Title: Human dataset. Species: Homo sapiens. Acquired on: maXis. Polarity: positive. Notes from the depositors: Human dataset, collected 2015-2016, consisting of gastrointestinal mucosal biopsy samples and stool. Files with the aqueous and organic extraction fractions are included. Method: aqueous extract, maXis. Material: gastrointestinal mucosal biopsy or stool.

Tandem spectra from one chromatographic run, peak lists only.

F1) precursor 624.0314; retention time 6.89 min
393.971:3 413.973:3 455.985:3 475.995:3 477.987:6 540.005:15 558.016:5 622.029:100 624.031:3

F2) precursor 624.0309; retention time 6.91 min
393.970:3 413.976:3 455.986:3 475.991:4 477.987:6 540.005:13 558.017:5 622.029:100 624.033:3

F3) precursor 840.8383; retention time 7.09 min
102.052:24 110.071:87 120.082:31 121.084:27 129.103:100 130.107:23 136.076:35 155.081:37 159.089:23 169.096:21 171.075:29 171.118:23 185.164:22 186.126:23 201.085:23 226.112:28 235.119:28 237.132:37 238.114:23 240.135:21 243.134:22 249.121:21 258.113:21 283.136:24 298.142:31 413.247:27 421.209:21 514.309:23 547.275:26 554.291:21 578.331:24 602.667:21 655.353:25 706.983:21 766.892:25 767.429:26

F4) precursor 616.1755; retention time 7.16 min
498.151:4 499.154:1 544.149:1 555.165:3 556.161:2 557.162:39 558.165:14 559.167:3 560.175:1 614.178:6 616.176:100

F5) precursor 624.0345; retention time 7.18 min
393.969:3 413.976:2 415.971:2 455.986:3 475.992:3 477.989:5 540.005:12 558.018:5 622.028:100 624.032:3

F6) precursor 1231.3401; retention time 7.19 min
129.102:21 136.074:15 146.060:12 208.157:12 226.116:12 230.077:12 240.888:12 269.099:12 300.200:12 319.149:14 342.203:12 347.189:13 369.228:12 451.296:13 474.199:12 498.145:14 546.681:14 571.186:19 597.153:22 614.321:14 615.172:100 616.171:26 617.162:14 617.203:18 648.905:14 656.834:12 712.868:12 727.486:13 731.168:15 743.576:12 818.765:13 908.106:12 968.742:12 975.176:13 1008.634:12 1231.340:62

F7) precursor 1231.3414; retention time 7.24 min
92.909:23 168.065:18 204.108:24 230.153:18 243.118:21 284.122:28 338.180:21 431.201:18 432.173:22 442.348:22 474.225:23 499.161:20 550.363:21 571.183:27 597.166:23 615.165:100 616.172:71 617.179:33 622.025:19 624.819:19 656.349:19 660.854:19 675.040:21 685.378:19 758.400:19 761.907:23 780.415:19 796.386:21 810.841:19 826.683:24 831.474:21 846.618:20 892.609:21 1106.521:20 1229.209:19 1231.351:88

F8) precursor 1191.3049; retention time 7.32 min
110.071:23 120.079:49 133.062:16 136.074:31 181.070:20 214.111:23 215.143:26 227.102:26 244.093:100 254.154:21 293.114:16 313.148:22 322.134:19 323.087:17 328.154:18 357.148:26 359.172:20 453.190:17 470.315:17 512.199:20 529.261:16 553.263:35 564.243:16 565.269:17 570.243:20 581.241:21 632.343:19 701.300:19 781.400:17 913.199:21 965.234:19 981.770:16 1002.003:16 1135.232:16 1157.272:16 1166.947:19

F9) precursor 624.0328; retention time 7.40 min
393.969:3 413.977:2 415.971:2 455.987:3 475.993:2 477.988:6 540.004:15 558.016:5 622.029:100 624.030:3

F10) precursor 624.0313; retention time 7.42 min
289.944:2 393.969:3 415.973:2 455.986:3 475.994:3 477.990:5 540.007:13 558.017:4 622.029:100 624.030:3

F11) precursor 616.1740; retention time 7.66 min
125.989:5 235.125:4 251.152:4 269.932:5 284.117:5 312.173:5 324.125:5 357.863:6 361.960:5 372.332:5 384.223:6 417.854:4 422.358:4 427.050:5 435.784:5 447.255:4 451.309:4 456.014:4 469.867:5 484.145:4 493.903:6 498.147:5 532.384:4 532.807:4 555.177:13 557.159:47 558.164:27 559.161:7 572.171:5 573.756:5 597.665:6 598.160:10 602.750:4 612.286:6 614.189:10 616.176:100

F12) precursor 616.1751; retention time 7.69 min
84.973:3 129.111:4 149.133:4 195.113:4 206.904:3 232.891:3 294.863:4 336.145:4 356.100:4 367.887:4 392.329:3 401.903:4 426.470:4 456.937:4 462.810:3 466.959:4 467.007:3 468.772:4 475.987:3 476.942:4 494.212:3 496.360:4 498.145:3 500.141:3 501.892:4 518.615:4 534.875:3 543.147:4 557.164:40 558.162:12 559.165:6 561.372:3 576.257:3 613.523:4 614.171:6 616.174:100

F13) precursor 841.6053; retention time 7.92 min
110.072:19 120.081:34 129.102:75 136.073:100 155.082:21 157.127:53 168.064:18 171.110:31 183.143:21 201.088:29 211.143:17 213.159:23 215.142:18 239.175:20 242.150:20 249.125:19 258.115:16 276.134:17 284.211:28 315.132:24 336.678:15 346.183:18 383.202:19 411.229:15 418.196:21 426.270:19 454.237:15 466.228:23 493.222:17 525.267:15 547.799:15 628.275:16 666.356:20 677.395:15 800.368:15 831.825:17

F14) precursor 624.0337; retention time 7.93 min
393.969:3 413.977:3 455.988:3 475.991:3 477.989:5 540.005:12 558.015:4 622.029:100 624.034:2

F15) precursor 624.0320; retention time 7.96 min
393.972:3 413.975:3 415.970:2 455.988:3 475.994:2 477.990:6 540.006:11 558.016:5 622.029:100 624.034:3

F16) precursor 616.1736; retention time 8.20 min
128.982:9 137.084:7 228.923:8 243.012:7 254.976:7 283.012:9 284.159:7 305.782:7 320.787:8 322.983:8 324.882:7 326.904:7 357.002:9 360.905:7 363.052:8 370.095:7 377.794:10 402.430:8 417.688:8 440.254:7 456.002:8 459.434:9 461.296:7 476.365:9 495.944:8 496.986:9 498.138:12 515.370:7 516.890:8 526.367:8 557.162:62 558.164:27 559.167:10 564.985:7 614.176:21 616.174:100

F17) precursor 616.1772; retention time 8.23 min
136.007:9 162.915:8 169.100:8 171.044:8 189.026:8 198.803:8 214.917:9 222.907:10 227.930:8 235.113:9 297.143:12 299.260:9 309.958:9 326.886:8 327.884:8 337.278:8 380.266:12 382.879:10 393.999:8 396.852:8 407.834:8 409.262:8 425.251:8 447.260:9 471.128:8 485.815:9 498.305:9 508.912:9 514.354:9 533.951:10 534.935:10 553.698:9 557.161:48 558.165:16 614.167:16 616.175:100

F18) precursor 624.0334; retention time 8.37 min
393.968:4 415.975:2 455.986:3 475.993:4 477.987:5 540.005:13 558.015:4 622.029:100 624.031:3

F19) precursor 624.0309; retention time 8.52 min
393.970:3 413.976:2 455.987:4 475.995:4 477.990:6 540.005:14 558.016:4 622.029:100 624.036:2

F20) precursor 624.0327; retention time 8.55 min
393.970:3 413.975:3 475.993:4 477.989:5 540.007:14 558.015:4 622.029:100 624.037:4

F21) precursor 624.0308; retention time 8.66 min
331.950:2 393.971:3 475.994:3 477.988:5 540.005:11 558.016:4 622.029:100 624.031:3

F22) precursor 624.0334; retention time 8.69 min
393.971:3 455.985:3 475.994:3 477.989:6 540.006:12 541.009:2 558.015:5 622.029:100 624.033:3

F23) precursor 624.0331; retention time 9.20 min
393.970:3 455.987:2 475.993:2 477.988:6 540.005:11 558.014:5 622.028:100 624.030:4

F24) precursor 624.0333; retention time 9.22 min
393.969:3 413.978:2 415.973:2 455.986:3 475.991:3 477.989:6 540.005:14 558.014:5 622.029:100 624.032:3

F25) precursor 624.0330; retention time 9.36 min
393.970:3 413.979:3 415.971:2 455.986:3 475.993:4 477.989:5 540.006:14 541.011:3 558.017:5 622.029:100 624.034:4

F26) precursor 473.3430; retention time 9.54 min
155.016:11 160.940:9 198.938:10 203.991:11 204.834:9 230.990:9 231.798:13 236.951:11 239.922:9 253.913:9 263.917:13 268.968:9 272.101:10 277.916:10 295.064:14 311.179:11 313.204:10 313.831:12 318.840:9 318.972:9 330.339:10 337.215:10 339.224:10 343.844:12 361.056:10 363.093:13 369.144:13 391.908:10 393.114:13 397.042:10 407.147:10 409.463:11 426.310:11 432.927:10 441.018:10 473.342:100

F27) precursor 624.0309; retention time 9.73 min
331.954:2 393.971:2 413.975:2 455.987:3 475.993:3 477.988:5 540.006:14 541.012:2 558.018:6 622.029:100 624.032:2

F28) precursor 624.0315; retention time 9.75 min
331.954:2 393.970:2 413.979:3 415.972:2 455.988:4 475.994:3 477.989:6 540.003:15 558.015:5 622.030:100 624.035:3

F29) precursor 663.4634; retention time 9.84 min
144.870:10 151.084:10 156.089:10 169.012:11 184.071:11 184.893:10 200.944:11 202.992:12 207.918:14 226.907:13 294.108:11 327.049:13 346.165:12 362.858:10 364.433:12 375.955:11 424.057:12 426.195:10 455.980:11 458.176:11 461.236:11 465.219:11 473.810:13 504.030:11 516.098:11 516.976:10 522.174:11 525.513:13 527.833:11 553.375:11 565.439:10 622.037:58 623.022:18 647.315:10 661.013:15 663.462:100

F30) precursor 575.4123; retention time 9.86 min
104.106:7 117.958:8 125.092:8 133.099:8 136.902:8 144.982:7 155.113:13 164.984:8 236.929:9 245.005:8 251.187:9 262.051:8 264.946:9 293.910:13 314.103:9 316.878:7 331.041:9 358.870:7 361.245:7 365.920:8 370.848:9 372.770:9 398.912:7 400.321:7 400.787:8 415.445:9 445.019:9 450.823:9 455.072:9 475.774:16 485.171:8 489.239:8 503.270:10 514.986:8 516.148:9 575.411:100

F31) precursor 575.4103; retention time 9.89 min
151.033:7 184.068:9 186.990:6 197.923:7 213.099:6 219.893:6 282.916:6 288.943:7 289.041:6 290.104:6 310.924:6 318.990:7 320.844:6 323.230:6 325.004:6 329.905:6 354.157:8 359.899:7 362.828:7 378.890:6 389.292:7 392.049:7 393.185:7 393.225:6 407.292:6 410.451:7 415.839:7 419.789:7 431.851:6 441.830:6 461.368:7 466.327:6 481.823:6 495.031:6 499.251:6 575.411:100

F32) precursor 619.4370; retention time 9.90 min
226.980:5 269.940:10 274.929:7 287.946:6 288.934:4 289.943:12 290.929:7 291.936:7 292.922:6 310.927:5 310.993:4 311.949:6 329.958:5 331.953:17 349.970:6 351.960:12 353.954:4 373.960:7 393.970:25 395.965:7 411.990:5 413.976:16 414.966:5 415.974:12 455.986:25 457.981:8 475.993:25 476.994:5 477.989:48 478.987:8 493.998:6 540.006:100 541.010:10 558.015:38 602.023:4 619.432:10

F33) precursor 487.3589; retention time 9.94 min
101.951:8 108.850:9 136.928:7 145.004:7 155.093:7 188.911:7 194.214:7 230.066:8 231.163:8 243.928:7 248.946:8 259.958:8 262.896:7 266.851:6 293.116:8 312.388:6 318.847:8 321.219:7 330.050:10 337.412:11 348.357:7 355.807:7 359.167:7 375.932:6 381.439:9 390.137:8 398.185:7 407.874:7 416.826:8 418.330:7 427.885:7 429.039:7 449.223:6 483.790:7 485.802:6 487.364:100

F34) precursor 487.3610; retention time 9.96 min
136.930:8 150.951:8 155.014:11 176.956:8 179.928:9 186.920:9 188.911:8 192.957:8 224.992:8 250.969:8 257.896:10 257.944:8 268.884:9 274.892:9 276.111:10 307.989:11 308.999:9 327.178:10 328.962:9 331.860:8 341.225:9 364.874:8 374.432:9 383.824:11 399.835:11 420.915:8 423.180:8 423.803:9 437.844:8 438.781:17 445.258:8 462.660:10 475.214:13 481.845:11 485.105:8 487.357:100

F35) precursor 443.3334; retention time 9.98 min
101.951:9 110.067:10 133.032:10 154.925:9 172.939:9 179.963:11 213.928:9 224.897:10 225.859:10 232.982:10 252.947:8 258.040:9 280.054:10 285.896:8 300.863:8 302.858:9 310.274:9 312.880:9 313.264:9 314.756:10 316.868:8 320.837:8 321.308:9 325.959:9 330.082:10 335.671:8 338.231:8 339.232:9 346.195:9 350.869:9 361.160:10 374.055:9 381.008:12 397.197:9 410.072:10 443.335:100

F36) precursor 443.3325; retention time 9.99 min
154.933:6 156.891:8 165.947:6 175.002:6 177.001:7 178.888:6 194.950:8 214.030:9 216.819:7 219.067:9 224.941:7 234.976:7 247.100:6 265.192:8 273.887:9 277.910:6 278.969:7 285.943:7 286.879:6 303.888:8 311.860:7 321.333:10 331.237:6 340.854:7 341.237:6 347.329:6 355.965:6 359.248:11 371.730:6 383.214:6 399.656:7 399.843:6 403.149:7 403.709:6 441.244:6 443.334:100

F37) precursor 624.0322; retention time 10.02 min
393.970:4 413.977:3 455.988:2 457.982:2 475.994:3 477.989:7 540.006:15 541.009:2 558.016:4 622.030:100 624.034:3

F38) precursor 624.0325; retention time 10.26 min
331.953:2 393.970:4 413.977:3 455.986:3 475.994:3 477.991:5 540.006:13 541.008:2 558.014:4 622.029:100 624.032:2

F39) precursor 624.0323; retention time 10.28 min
393.969:5 413.976:3 415.974:2 455.988:3 475.993:3 477.988:6 540.005:14 541.011:2 558.016:5 622.030:100 624.032:3

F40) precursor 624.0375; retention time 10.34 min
331.953:3 393.968:3 413.973:3 455.986:4 475.992:3 477.988:6 540.006:14 541.008:2 558.015:5 622.029:100 624.033:3
